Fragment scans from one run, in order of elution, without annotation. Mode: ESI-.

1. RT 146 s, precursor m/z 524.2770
mass	Int.
196.040	51
214.048	34
281.239	100
283.239	51
309.271	17
327.222	85
345.162	17
506.326	17
524.273	51

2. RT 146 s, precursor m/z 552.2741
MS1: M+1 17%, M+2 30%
mass	Int.
45.002	50
121.028	25
229.201	25
242.042	25
253.221	75
281.235	25
283.246	75
327.227	100
327.245	25
355.257	25
478.285	75
524.244	25

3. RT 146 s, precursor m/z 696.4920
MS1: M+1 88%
mass	Int.
171.089	10
251.195	10
253.214	10
255.229	21
277.208	41
277.227	51
436.283	10
480.296	21
480.315	10
634.359	10
634.394	21
634.415	51
696.490	100

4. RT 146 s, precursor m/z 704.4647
mass	Int.
78.958	18
227.202	18
228.213	12
241.212	100
253.212	30
254.215	18
254.235	12
255.231	60
269.244	24
277.215	18
277.227	18
281.247	12
391.232	12
409.247	12
419.256	12
451.233	12
466.317	12
687.456	18
696.483	12
696.509	18
697.455	18
697.481	12

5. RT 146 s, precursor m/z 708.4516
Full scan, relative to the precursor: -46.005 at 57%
mass	Int.
171.100	17
227.193	8
241.212	25
241.225	25
253.208	8
254.213	8
255.233	34
277.215	8
303.231	17
419.262	8
448.274	8
480.321	8
590.356	8
634.404	54
635.385	8
635.435	17
648.408	17
687.427	8
696.486	8
704.482	55
704.553	100
705.542	17

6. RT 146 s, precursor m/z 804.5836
mass	Int.
255.231	7
267.230	2
281.249	7
730.546	100
731.564	8
744.562	5
804.583	9

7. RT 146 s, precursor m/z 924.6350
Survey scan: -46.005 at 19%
mass	Int.
147.050	3
165.056	15
179.033	3
241.212	3
253.221	3
255.242	6
267.228	6
281.247	5
329.245	3
341.216	3
704.531	3
730.561	100
731.522	8
744.554	11
745.490	3
745.578	3
804.503	5
804.571	8
804.599	19
805.564	3
924.631	8

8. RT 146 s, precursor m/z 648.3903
mass	Int.
118.031	6
185.119	23
187.091	11
199.161	6
255.226	11
269.244	6
366.134	17
478.275	6
648.397	100

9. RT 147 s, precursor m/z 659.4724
mass	Int.
78.962	20
152.996	20
168.035	20
171.089	20
171.100	20
185.111	20
227.195	40
240.209	20
241.214	20
253.214	60
255.233	80
267.219	20
281.242	100
281.251	20
282.258	20
366.126	20
377.224	40
377.254	40
403.251	40
409.224	40
648.365	80
648.393	60

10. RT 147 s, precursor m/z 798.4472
mass	Int.
253.214	7
255.229	2
281.249	3
716.516	100
717.524	11
790.540	13

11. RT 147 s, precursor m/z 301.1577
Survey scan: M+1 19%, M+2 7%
mass	Int.
42.004	22
74.026	100
109.039	11
154.154	11
166.159	11
195.184	11
211.178	11
211.190	11
212.046	11
223.187	62
255.166	22
255.175	11
267.168	11
267.182	22

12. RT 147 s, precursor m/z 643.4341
mass	Int.
196.029	50
227.191	50
227.206	50
253.203	50
303.221	100
389.216	100
643.429	100

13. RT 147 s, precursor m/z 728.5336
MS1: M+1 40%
mass	Int.
253.210	18
255.228	11
255.246	8
267.235	100
268.228	5
277.217	8
279.228	14
281.249	77
282.256	20
283.260	5
283.272	5
293.244	14
464.277	5
464.302	8
478.275	8
478.306	5
646.452	8
700.497	5
702.518	38
702.555	11
712.486	32
712.523	15

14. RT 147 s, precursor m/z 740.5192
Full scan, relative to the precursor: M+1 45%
mass	Int.
253.199	1
253.219	3
255.235	4
256.231	1
267.230	2
277.208	1
279.231	30
280.232	1
281.244	21
303.231	2
304.233	1
305.243	11
458.260	1
478.285	3
688.485	2
690.507	5
702.544	1
712.478	2
728.530	28
729.513	1
729.555	1
740.515	100

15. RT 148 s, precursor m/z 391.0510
mass	Int.
59.015	67
61.989	67
74.006	33
131.073	33
192.049	100
255.219	33
255.233	33

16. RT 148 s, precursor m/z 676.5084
mass	Int.
78.958	4
152.991	4
215.120	4
227.200	100
228.196	4
241.214	13
253.208	9
255.235	22
329.245	4
363.185	4
438.284	4
452.267	4
466.287	4
466.320	9
480.272	4
480.293	18
481.319	9
676.499	88

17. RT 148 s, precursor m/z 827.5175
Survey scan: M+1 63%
mass	Int.
279.221	4
281.247	39
282.247	2
460.274	2
478.281	2
714.520	4
740.167	2
742.531	100
743.550	16
827.506	13

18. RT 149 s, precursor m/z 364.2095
mass	Int.
59.012	17
61.989	83
74.023	9
91.053	9
109.073	9
111.017	17
114.040	17
115.034	9
117.033	9
125.025	9
137.075	9
149.046	9
149.064	17
156.074	9
167.079	9
169.093	100
211.117	9
227.068	35
255.110	17
255.231	9
287.145	9
303.072	9

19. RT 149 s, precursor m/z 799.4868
mass	Int.
61.985	3
253.217	6
255.226	3
279.243	3
281.247	6
282.256	7
317.219	3
318.218	3
534.353	3
714.513	22
716.524	4
717.480	4
717.521	15
725.511	3
725.534	3
744.543	10
746.577	6
796.450	4
796.505	4
796.572	6
796.592	4
799.494	100

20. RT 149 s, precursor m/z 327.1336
mass	Int.
59.011	100
116.049	100
116.056	100
158.055	100

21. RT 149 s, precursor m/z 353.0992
mass	Int.
59.016	100
165.054	50

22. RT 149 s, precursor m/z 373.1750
mass	Int.
59.016	100
147.044	67
165.049	33
177.070	33
353.194	33

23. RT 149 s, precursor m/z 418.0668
mass	Int.
61.989	27
74.009	34
171.049	7
192.048	100
277.033	14
282.259	7
289.103	14

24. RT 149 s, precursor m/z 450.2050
mass	Int.
61.987	33
74.003	8
78.959	25
117.959	8
156.030	8
169.095	8
192.048	100
196.031	8
199.015	8
253.212	17
255.107	8
255.125	17
258.234	8
260.073	8
287.126	8
361.105	8
362.115	8

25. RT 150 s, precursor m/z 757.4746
mass	Int.
253.221	44
254.226	2
255.229	4
268.235	2
269.249	2
279.236	8
280.230	2
281.254	27
282.247	3
282.263	2
295.264	3
296.267	2
452.279	2
478.291	2
479.318	2
672.504	2
688.474	10
688.522	2
689.462	2
714.494	100
715.497	12
757.485	9

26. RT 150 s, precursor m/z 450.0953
mass	Int.
61.988	50
117.953	50
149.058	50
169.102	50
253.214	100
255.123	50

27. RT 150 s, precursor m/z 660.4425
mass	Int.
165.050	13
171.105	38
225.186	13
227.200	51
253.212	25
255.229	25
281.247	38
329.238	13
480.309	100
660.449	38

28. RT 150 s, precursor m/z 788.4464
mass	Int.
59.014	5
224.070	5
227.200	9
253.217	23
254.215	5
255.226	9
281.249	19
281.272	9
283.241	14
283.251	9
301.206	5
327.237	38
460.278	5
478.266	5
478.291	9
480.306	9
524.270	9
660.417	14
660.500	9
703.490	9
714.509	100
715.508	9

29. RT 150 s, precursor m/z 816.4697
mass	Int.
253.212	4
255.226	2
279.235	2
281.249	10
327.237	2
714.505	4
742.535	100
743.550	3
788.491	6
788.522	15
816.464	5

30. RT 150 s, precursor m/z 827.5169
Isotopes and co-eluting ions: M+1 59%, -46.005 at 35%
mass	Int.
61.987	2
94.982	2
117.016	2
192.046	2
253.217	4
279.224	4
279.233	4
281.247	6
301.214	2
366.214	2
501.264	2
716.523	4
742.539	95
743.531	4
745.536	4
753.549	6
770.578	4
816.464	4
816.524	10
816.561	8
816.589	8
827.511	100

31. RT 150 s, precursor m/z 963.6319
mass	Int.
179.031	5
204.059	5
204.069	5
281.249	10
742.489	10
742.547	21
744.527	5
745.555	10
753.546	5
827.458	21
827.503	100
827.571	5
828.529	16
828.570	10
881.576	5
904.486	5
963.634	57

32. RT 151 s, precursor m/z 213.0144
mass	Int.
41.998	100
85.004	100
116.047	50
128.047	50
130.064	50

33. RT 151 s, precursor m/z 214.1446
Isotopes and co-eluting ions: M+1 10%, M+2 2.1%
mass	Int.
41.998	50
61.987	100
78.957	50
153.130	100
197.114	50
214.141	50

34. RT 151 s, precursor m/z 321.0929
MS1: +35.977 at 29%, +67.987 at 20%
mass	Int.
41.998	33
46.995	67
59.015	33
61.991	67
147.042	33
227.064	100
227.077	67

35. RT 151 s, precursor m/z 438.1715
mass	Int.
61.989	100
181.090	100
372.184	100

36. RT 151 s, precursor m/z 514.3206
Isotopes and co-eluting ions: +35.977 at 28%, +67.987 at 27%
mass	Int.
61.990	100
192.044	25

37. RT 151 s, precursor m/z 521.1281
mass	Int.
192.044	100
192.059	67
289.101	33
380.095	33
436.274	33
521.135	33

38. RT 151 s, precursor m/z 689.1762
mass	Int.
140.009	9
192.044	45
227.206	36
253.212	100
254.219	70
255.229	27
256.231	9
256.253	9
281.247	36
282.240	9
289.105	18
333.086	9
435.262	9
452.270	18
453.268	18
521.253	9
548.112	18
548.138	18
687.335	9
689.178	18

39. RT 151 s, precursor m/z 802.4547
mass	Int.
192.044	8
227.198	8
228.198	8
253.217	59
254.219	38
255.226	23
256.237	15
281.258	23
282.242	15
375.215	8
452.273	8
548.122	8
688.466	8
688.488	23
688.507	15
688.551	8
689.152	8
689.499	100
689.543	23
728.530	100
728.557	98
742.527	15

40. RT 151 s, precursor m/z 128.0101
mass	Int.
42.002	100

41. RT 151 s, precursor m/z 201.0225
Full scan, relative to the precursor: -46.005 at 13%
mass	Int.
59.014	100
61.989	50

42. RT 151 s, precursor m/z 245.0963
mass	Int.
41.996	100
74.021	100

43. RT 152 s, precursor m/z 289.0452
mass	Int.
41.995	5
61.989	10
71.987	5
74.006	100
111.024	5
128.057	10
158.055	5
171.052	15
192.044	5

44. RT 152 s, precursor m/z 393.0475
mass	Int.
61.988	67
74.000	33
192.044	100
225.068	33
251.999	67
281.056	33

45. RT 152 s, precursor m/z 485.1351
mass	Int.
74.003	33
128.012	33
192.044	100

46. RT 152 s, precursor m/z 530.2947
mass	Int.
192.053	67
255.233	33
305.236	67
305.258	100
478.294	33
480.306	67
480.324	33
485.289	33

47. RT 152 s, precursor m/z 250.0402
mass	Int.
42.000	20
61.989	100
71.993	20
74.009	60
116.980	20
118.025	20
132.005	20
147.042	60
234.109	20
235.108	20
235.127	20

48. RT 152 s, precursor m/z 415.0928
mass	Int.
59.013	15
74.009	51
113.077	7
158.062	22
171.056	15
192.051	100
193.048	7
239.235	7
289.108	7
337.287	7

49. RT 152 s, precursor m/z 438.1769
mass	Int.
61.988	50
74.004	50
171.063	100
181.097	50
192.046	100
255.110	50
353.041	50
354.156	50
369.256	50
369.278	50

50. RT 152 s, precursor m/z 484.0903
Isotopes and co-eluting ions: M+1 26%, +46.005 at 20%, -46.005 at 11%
mass	Int.
128.014	80
171.054	20
192.047	100
193.046	20

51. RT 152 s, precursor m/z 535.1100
mass	Int.
128.001	50
179.031	50
192.047	100

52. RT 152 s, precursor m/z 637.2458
mass	Int.
141.012	50
192.044	50
265.916	50
289.098	50
310.275	50
327.217	50
391.226	50
535.321	50
552.248	50
637.253	100

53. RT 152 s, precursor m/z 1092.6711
mass	Int.
192.046	67
289.101	67
305.010	33
333.089	100
744.535	33
1049.379	33

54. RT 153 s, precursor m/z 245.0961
mass	Int.
74.025	100
91.061	100

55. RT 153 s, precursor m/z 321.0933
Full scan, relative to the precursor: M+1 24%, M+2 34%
mass	Int.
46.991	50
46.999	100
59.014	50
61.988	100
61.994	50

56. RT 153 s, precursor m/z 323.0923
mass	Int.
46.994	50
59.017	100
165.054	50
263.075	50

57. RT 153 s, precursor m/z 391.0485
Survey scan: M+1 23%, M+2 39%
mass	Int.
59.010	6
59.016	12
61.986	6
71.992	6
74.005	29
74.020	6
128.008	6
171.059	12
192.046	100

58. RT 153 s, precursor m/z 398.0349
mass	Int.
61.990	33
192.049	100
217.000	33
352.046	100

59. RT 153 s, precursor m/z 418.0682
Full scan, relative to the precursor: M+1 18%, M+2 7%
mass	Int.
61.989	18
74.008	64
158.059	3
158.984	5
171.059	18
192.047	100
193.050	5
255.114	3
277.026	11
289.093	5
289.112	3

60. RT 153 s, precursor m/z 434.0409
mass	Int.
74.006	21
171.056	16
192.046	100
196.046	5
256.111	5
277.023	10
289.108	16

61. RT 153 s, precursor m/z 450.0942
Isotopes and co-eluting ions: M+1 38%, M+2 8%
mass	Int.
61.989	100
74.009	67
130.092	67
149.063	33
169.095	67
192.040	33
251.006	33
253.214	33
255.107	33
287.142	67
291.094	33
340.085	33
376.076	67

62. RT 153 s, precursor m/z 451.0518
mass	Int.
61.985	50
74.003	50
169.095	50
171.056	100
192.047	100
255.114	50
287.133	100
287.149	100
391.045	50

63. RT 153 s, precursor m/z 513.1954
mass	Int.
61.988	50
155.047	100
192.046	50
194.043	50
269.080	50
301.114	50
345.128	50
450.189	50
455.281	50

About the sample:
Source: Homo sapiens
Instrument: ABI Sciex 6600 TripleTOF
Sample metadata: strain: PLC/PRF/5 (PLC) hepatocellular carcinoma cell line; material: Cultured cells; genotype: wild type; chromatography: HILIC; ACQUITY UPLC BEH Amide (100 x 2.1mm,1.7um)
Title: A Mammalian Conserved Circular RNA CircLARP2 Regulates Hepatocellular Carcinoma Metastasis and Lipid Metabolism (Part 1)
